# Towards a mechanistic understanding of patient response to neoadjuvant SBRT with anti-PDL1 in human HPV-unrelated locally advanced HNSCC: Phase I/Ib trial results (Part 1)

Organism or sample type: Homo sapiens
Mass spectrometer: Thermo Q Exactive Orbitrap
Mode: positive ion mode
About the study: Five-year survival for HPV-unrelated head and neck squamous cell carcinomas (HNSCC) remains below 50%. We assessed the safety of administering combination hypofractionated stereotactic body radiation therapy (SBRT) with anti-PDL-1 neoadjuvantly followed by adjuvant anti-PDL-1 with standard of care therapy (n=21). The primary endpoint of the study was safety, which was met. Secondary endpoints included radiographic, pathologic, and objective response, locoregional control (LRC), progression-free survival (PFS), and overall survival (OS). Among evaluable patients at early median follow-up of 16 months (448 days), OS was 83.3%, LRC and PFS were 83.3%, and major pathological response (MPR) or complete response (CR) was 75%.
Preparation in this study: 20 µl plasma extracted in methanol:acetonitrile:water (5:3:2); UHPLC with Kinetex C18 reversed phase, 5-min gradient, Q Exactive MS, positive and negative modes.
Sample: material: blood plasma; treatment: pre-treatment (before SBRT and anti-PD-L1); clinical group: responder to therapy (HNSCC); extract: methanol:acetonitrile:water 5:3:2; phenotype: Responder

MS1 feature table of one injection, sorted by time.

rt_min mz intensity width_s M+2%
3.55 221.103 2.1e4 6 -
3.55 160.080 1.9e4 5 -
3.55 585.270 2.4e5 2 -
3.55 584.263 1.1e5 2 -
3.55 181.108 8.3e4 34 -
3.55 299.139 6.8e4 2 -
3.55 135.075 3.5e4 16 -
3.55 234.098 3.0e4 33 -
3.55 86.036 3.0e4 13 -
3.55 228.124 2.6e4 7 -
3.55 163.074 1.9e4 2 -
3.55 181.084 1.8e4 4 -
3.55 154.093 1.5e4 1 -
3.56 70.049 1.6e4 5 -
3.57 110.084 5.3e4 29 -
3.57 94.041 2.6e4 34 -
3.57 370.355 2.2e4 4 -
3.57 123.069 2.1e4 14 -
3.57 236.114 1.9e4 6 -
3.57 215.128 1.9e4 4 -
3.58 128.082 8.9e4 35 -
3.58 127.074 3.2e4 26 -
3.58 206.067 1.9e4 12 -
3.58 82.066 1.6e5 34 -
3.58 206.104 1.2e5 33 -
3.58 73.053 7.4e4 34 -
3.58 96.064 7.4e4 26 -
3.58 111.075 5.9e4 18 -
3.58 153.085 5.4e4 18 -
3.58 147.079 4.7e4 4 -
3.58 165.031 3.7e4 36 -
3.58 184.957 3.3e4 4 -
3.58 142.110 3.1e4 18 -
3.58 217.096 2.6e4 10 -
3.58 176.082 2.5e4 11 -
3.58 213.088 2.4e4 4 -
3.58 212.093 2.4e4 5 -
3.58 164.069 2.4e4 14 -
3.58 253.216 2.1e4 3 -
3.59 127.087 2.3e5 34 -
3.59 176.106 1.8e5 29 -
3.59 123.079 1.6e5 30 -
3.59 162.090 1.1e5 26 -
3.59 93.045 1.0e5 31 -
3.59 173.082 9.8e4 28 -
3.59 116.071 8.3e4 40 -
3.59 139.087 7.2e4 37 -
3.59 114.055 6.8e4 34 -
3.59 593.157 6.7e4 18 -
3.59 189.113 6.5e4 25 -
3.59 168.040 6.2e4 37 -
3.59 97.053 6.1e4 5 -
3.59 183.088 5.2e4 18 -
3.59 101.061 4.6e4 10 -
3.59 229.120 3.7e4 22 -
3.59 391.284 3.0e4 5 -
3.59 231.135 2.8e4 30 -
3.59 115.076 2.6e4 3 -
3.59 125.095 2.6e4 2 -
3.59 146.059 2.5e4 3 -
3.59 198.077 2.4e4 6 -
3.59 89.035 2.3e4 11 -
3.59 298.082 2.2e4 5 -
3.59 208.083 1.8e4 4 -
3.59 194.112 1.7e4 5 -
3.60 99.044 2.3e4 19 -
3.60 173.079 2.2e4 12 -
3.60 145.986 1.8e4 4 -
3.60 125.082 1.6e5 38 -
3.60 190.109 7.2e4 29 -
3.60 126.055 6.3e4 33 -
3.60 667.176 4.2e4 33 -
3.60 230.104 3.5e4 17 -
3.60 255.232 3.4e4 34 -
3.60 116.107 3.2e4 11 -
3.60 256.263 2.8e4 9 -
3.60 203.112 2.5e4 22 -
3.60 157.097 2.3e4 13 -
3.60 75.032 2.1e4 12 -
3.60 160.080 1.6e4 4 -
3.61 151.098 2.5e5 18 -
3.61 147.067 1.9e5 32 -
3.61 99.092 1.8e5 18 -
3.61 177.113 1.4e5 33 -
3.61 165.114 1.4e5 18 -
3.61 86.080 1.1e5 12 -
3.61 155.129 8.0e4 19 -
3.61 123.092 7.9e4 28 -
3.61 152.118 7.5e4 18 -
3.61 145.061 7.3e4 17 -
3.61 137.058 6.2e4 26 -
3.61 86.037 3.6e4 10 -
3.61 133.076 3.0e4 26 -
3.61 169.108 3.0e4 18 -
3.61 137.107 2.4e4 6 -
3.61 164.106 2.1e4 3 -
3.61 118.040 1.9e4 1 -
3.61 208.957 1.9e4 6 -
3.61 269.211 1.9e4 12 -
3.61 199.180 1.9e4 16 -
3.61 221.140 1.6e4 2 -
3.61 153.113 2.2e5 13 -
3.61 138.103 2.2e5 18 -
3.61 780.551 1.4e5 1 -
3.61 140.118 1.0e5 13 -
3.61 167.129 9.9e4 4 -
3.61 369.351 8.7e4 9 -
3.61 192.124 4.9e4 18 -
3.61 809.586 3.9e4 2 -
3.61 180.124 3.4e4 34 -
3.61 206.140 3.3e4 9 -
3.61 774.599 3.3e4 7 -
3.61 628.194 3.2e4 14 -
3.61 158.154 2.3e4 5 -
3.61 130.098 2.3e4 20 -
3.63 72.082 1.3e5 18 -
3.63 139.123 4.5e4 5 -
3.63 155.082 3.5e4 26 -
3.63 98.097 2.3e4 13 -
3.64 113.108 1.6e5 9 -
3.64 268.104 9.4e4 47 -
3.64 114.092 5.9e4 39 -
3.64 114.103 5.3e4 18 -
3.64 82.639 4.8e4 9 -
3.64 83.486 4.7e4 18 -
3.64 83.074 3.0e4 14 -
3.64 127.123 2.1e4 7 -
3.64 445.120 1.1e5 32 -
3.64 142.098 7.7e4 18 -
3.64 126.079 4.3e4 34 -
3.64 164.118 4.1e4 11 -
3.64 283.263 4.1e4 17 -
3.64 73.077 3.8e4 19 -
3.64 181.145 3.4e4 9 -
3.64 142.134 3.0e4 3 -
3.64 121.040 2.4e4 9 -
3.64 110.522 2.3e4 2 -
3.64 172.957 2.3e4 3 -
3.64 138.079 1.9e4 2 -
3.64 125.047 1.7e4 4 -
3.65 102.055 1.5e5 38 -
3.65 125.054 8.6e4 28 -
3.65 138.995 8.3e4 1 -
3.65 165.983 8.3e4 4 -
3.65 139.050 6.7e4 29 -
3.65 131.045 6.3e4 17 -
3.65 126.030 6.0e4 8 -
3.65 162.066 5.7e4 26 -
3.65 224.012 5.2e4 2 -
3.65 199.988 4.9e4 3 -
3.65 207.088 4.8e4 18 -
3.65 137.988 4.0e4 4 -
3.65 520.139 4.0e4 37 -
3.65 89.508 3.9e4 19 -
3.65 144.066 3.9e4 39 -
3.65 130.086 3.8e4 39 -
3.65 147.079 3.7e4 4 -
3.65 155.069 3.6e4 10 -
3.65 141.959 3.0e4 5 -
3.65 106.053 2.9e4 18 -
3.65 202.072 2.6e4 29 -
3.65 86.024 2.1e4 4 -
3.65 119.047 2.0e4 5 -
3.65 69.054 4.4e4 26 -
3.65 118.065 4.3e4 19 -
3.65 85.029 2.6e4 6 -
3.65 171.066 1.8e4 5 -
3.66 159.113 2.5e4 41 -
3.67 198.087 8.6e4 18 -
3.67 72.065 8.2e4 30 -
3.67 99.075 7.7e4 29 -
3.67 80.038 7.2e4 29 -
3.67 158.093 6.9e4 18 -
3.67 157.061 6.1e4 26 -
3.67 170.056 6.0e4 5 -
3.67 176.101 3.6e4 18 -
3.67 156.113 3.2e4 10 -
3.67 142.089 3.0e4 5 -
3.67 114.030 2.4e4 5 -
3.67 241.074 2.1e4 6 -
3.67 72.058 2.1e4 6 -
3.67 127.070 2.0e4 7 -
3.67 175.061 2.0e4 5 -
3.67 595.156 2.0e4 2 -
3.67 136.062 1.8e5 37 -
3.67 123.075 1.6e5 37 -
3.67 137.071 8.0e4 34 -
3.67 185.941 7.2e4 18 -
3.67 103.051 7.0e4 18 -
3.67 117.022 4.6e4 7 -
3.67 113.060 4.2e4 5 -
3.67 151.087 2.3e4 9 -
3.67 137.095 2.2e4 6 -
3.68 128.118 2.9e5 12 -
3.68 70.066 2.2e5 18 -
3.68 86.061 1.6e5 37 -
3.68 115.087 1.2e5 18 -
3.68 121.076 9.4e4 29 -
3.68 88.040 8.2e4 35 -
3.68 194.140 4.4e4 10 -
3.68 209.103 4.3e4 8 -
3.68 144.077 4.2e4 4 -
3.68 113.091 3.2e4 18 -
3.68 142.134 3.0e4 4 -
3.68 114.079 2.7e4 34 -
3.68 299.258 2.2e4 19 -
3.68 297.242 2.1e4 3 -
3.68 136.022 4.9e4 27 -
3.68 70.030 3.6e4 13 -
3.69 112.064 2.7e5 34 -
3.69 109.040 9.3e4 33 -
3.69 116.082 5.8e4 18 -
3.69 171.149 5.2e4 38 -
3.69 338.341 5.1e4 3 -
3.69 194.092 3.6e4 8 -
3.69 368.425 3.2e4 10 -
3.69 114.043 3.2e4 5 -
3.69 191.129 2.6e4 27 -
3.69 164.057 2.2e4 4 -
3.69 151.070 2.0e4 1 -
3.69 130.098 2.0e4 7 -
3.69 459.302 1.9e4 3 -
3.70 100.051 2.9e5 34 -
3.70 101.035 2.9e5 18 -
3.70 84.056 2.8e5 34 -
3.70 129.066 1.8e5 47 -
3.70 97.040 1.7e5 18 -
3.70 86.044 1.4e5 34 -
3.70 92.035 1.2e5 7 -
3.70 127.050 1.1e5 35 -
3.70 84.033 1.1e5 18 -
3.70 102.075 1.1e5 34 -
3.70 156.040 8.2e4 17 -
3.70 117.030 8.0e4 17 -
3.70 133.061 7.0e4 18 -
3.70 106.041 5.9e4 18 -
3.70 82.043 4.8e4 14 -
3.70 70.041 4.5e4 15 -
3.70 125.059 3.6e4 21 -
3.70 116.046 3.5e4 15 -
3.70 89.072 3.4e4 18 -
3.70 143.045 3.2e4 31 -
3.70 164.095 2.1e4 2 -
3.70 282.279 1.9e4 3 -
3.70 115.076 1.8e4 7 -
3.70 137.046 1.2e5 55 -
3.70 79.030 9.2e4 18 -
3.70 82.030 5.0e4 29 -
3.70 111.067 4.9e4 18 -
3.70 100.027 4.5e4 11 -
3.70 147.079 4.1e4 3 -
3.70 92.038 2.2e4 4 -
3.71 138.055 2.4e4 3 -
3.71 211.119 2.1e4 3 -
3.72 702.213 8.2e4 2 -
3.72 838.509 2.8e4 6 -
3.72 215.128 2.3e4 7 -
3.72 88.076 1.3e5 18 -
3.72 94.066 4.1e4 7 -
3.72 168.113 3.6e4 29 -
3.72 169.145 3.5e4 11 -
3.72 121.975 3.5e4 7 -
3.72 166.134 3.1e4 9 -
3.72 86.085 2.8e4 17 -
3.72 103.087 2.7e4 12 -
3.72 203.093 2.6e4 2 -
3.72 88.096 2.6e4 4 -
3.72 201.096 2.3e4 17 -
3.72 217.120 2.2e4 6 -
3.72 121.040 2.0e4 4 -
3.72 135.055 1.8e4 2 -
3.73 100.076 8.9e4 41 -
3.73 281.165 2.0e4 2 -
3.73 138.907 1.8e4 5 -
3.73 110.522 1.8e4 3 -
3.73 281.247 1.6e4 2 -
3.73 595.156 1.5e4 3 -
3.75 339.345 9.4e3 2 -
3.77 89.069 2.5e5 5 -
3.77 80.949 2.1e5 8 -
3.77 82.946 7.5e4 8 -
3.77 96.922 3.0e4 9 -
3.77 88.068 2.2e4 3 -
3.77 226.951 2.4e5 2 -
3.77 158.964 1.4e5 2 -
3.77 804.551 1.1e5 3 -
3.77 216.923 1.1e5 1 -
3.77 832.582 7.2e4 3 -
3.77 725.557 6.8e4 3 -
3.77 132.003 5.7e4 2 -
3.77 247.167 4.5e4 2 -
3.77 389.973 4.3e4 2 -
3.77 848.537 3.5e4 2 -
3.77 830.566 2.8e4 6 -
3.77 135.003 2.3e4 2 -
3.77 794.565 1.9e4 2 -
3.77 148.935 1.7e4 2 -
3.77 771.570 1.7e4 2 -
3.77 820.525 1.3e4 2 -
3.78 146.118 1.0e5 3 -
3.78 88.113 8.1e4 2 -
3.78 122.097 6.3e4 1 -
3.78 153.139 2.8e4 1 -
3.78 828.551 2.6e4 3 -
3.79 124.544 1.9e5 5 -
3.79 130.159 1.5e5 2 -
3.79 103.956 1.3e5 1 -
3.79 185.024 1.2e5 1 -
3.79 192.062 1.2e5 3 -
3.79 225.139 8.2e4 1 -
3.79 153.033 8.1e4 1 -
3.79 173.067 7.8e4 1 -
3.79 227.154 6.9e4 1 -
3.79 74.531 5.7e4 2 -
3.79 141.051 5.6e4 3 -
3.79 105.954 5.0e4 1 -
3.79 75.101 4.8e4 2 -
3.79 111.541 2.8e5 6 -
3.79 224.988 2.6e5 2 -
3.79 410.762 2.3e5 2 -
3.79 354.932 2.2e5 2 -
3.79 182.962 2.1e5 8 -
3.79 102.533 2.0e5 5 -
3.79 221.994 1.7e5 2 -
3.79 391.778 1.6e5 4 -
3.79 125.038 1.6e5 3 -
3.79 411.769 1.6e5 2 -
3.79 82.023 1.3e5 4 -
3.79 834.600 1.3e5 4 -
3.79 115.558 1.2e5 2 -
3.79 198.011 1.1e5 2 -
3.79 103.032 1.1e5 2 -
3.79 412.777 1.0e5 2 -
3.79 424.778 9.2e4 4 -
3.79 82.015 8.9e4 2 -
3.79 226.217 8.4e4 1 -
3.79 371.265 7.9e4 4 -
3.79 288.160 7.8e4 2 -
3.79 169.046 7.5e4 1 -
3.79 131.553 7.4e4 1 -
3.79 115.059 7.2e4 1 -
3.79 383.789 7.2e4 1 -
3.79 123.546 7.1e4 2 -
3.79 182.033 6.7e4 2 -
3.79 763.597 6.6e4 1 -
3.79 127.051 6.2e4 1 -
3.79 109.042 6.0e4 1 -
3.79 390.773 5.7e4 2 -
3.79 239.118 5.7e4 1 -
3.79 750.546 5.5e4 1 -
3.79 113.036 5.3e4 1 -
3.79 411.286 5.2e4 2 -
3.79 74.033 5.1e4 2 -
3.79 179.991 4.7e4 1 -
3.79 272.973 4.4e4 1 -
3.80 478.293 2.4e5 3 -
3.80 280.655 1.3e5 7 -
3.80 756.553 1.1e5 5 -
3.80 143.061 8.5e4 1 -
3.80 302.176 6.6e4 1 -
3.80 115.061 6.1e4 1 -
3.80 95.546 5.9e4 2 -
3.81 705.581 2.9e5 4 -
3.81 734.569 2.8e5 5 -
3.81 732.554 1.9e5 4 -
3.81 759.637 1.3e5 3 -
3.81 730.594 1.2e5 5 -
3.81 811.666 1.2e5 5 -
3.81 766.574 1.1e5 3 -
3.81 191.015 9.8e4 4 -
3.81 772.585 9.3e4 4 -
3.81 702.562 9.1e4 5 -
3.81 835.602 8.9e4 4 -
3.81 156.077 5.4e4 12 -
3.81 130.533 1.9e5 5 -
3.81 132.035 9.8e4 7 -
3.81 794.605 8.8e4 4 -
3.82 785.649 1.1e5 4 -
3.82 120.085 6.2e4 13 -
3.82 352.793 5.4e4 5 -
3.82 748.585 2.8e5 4 -
3.82 729.590 2.7e5 5 -
3.82 205.017 1.6e5 4 -
3.82 813.684 1.4e5 4 -
3.82 689.559 1.3e5 4 -
3.82 733.557 1.1e5 4 -
3.82 152.995 1.0e5 7 -
3.82 125.000 9.4e4 4 -
3.82 542.322 9.1e4 6 -
3.82 502.293 7.4e4 4 -
3.82 380.256 7.1e4 8 -
3.82 287.633 7.1e4 3 -
3.82 792.590 6.6e4 3 -
3.82 141.959 6.1e4 4 -
3.82 183.010 5.9e4 5 -
3.82 757.557 5.4e4 4 -
3.83 109.023 2.9e5 6 -
3.83 196.017 2.6e5 6 -
3.83 172.956 1.8e5 7 -
3.83 124.957 1.7e5 11 -
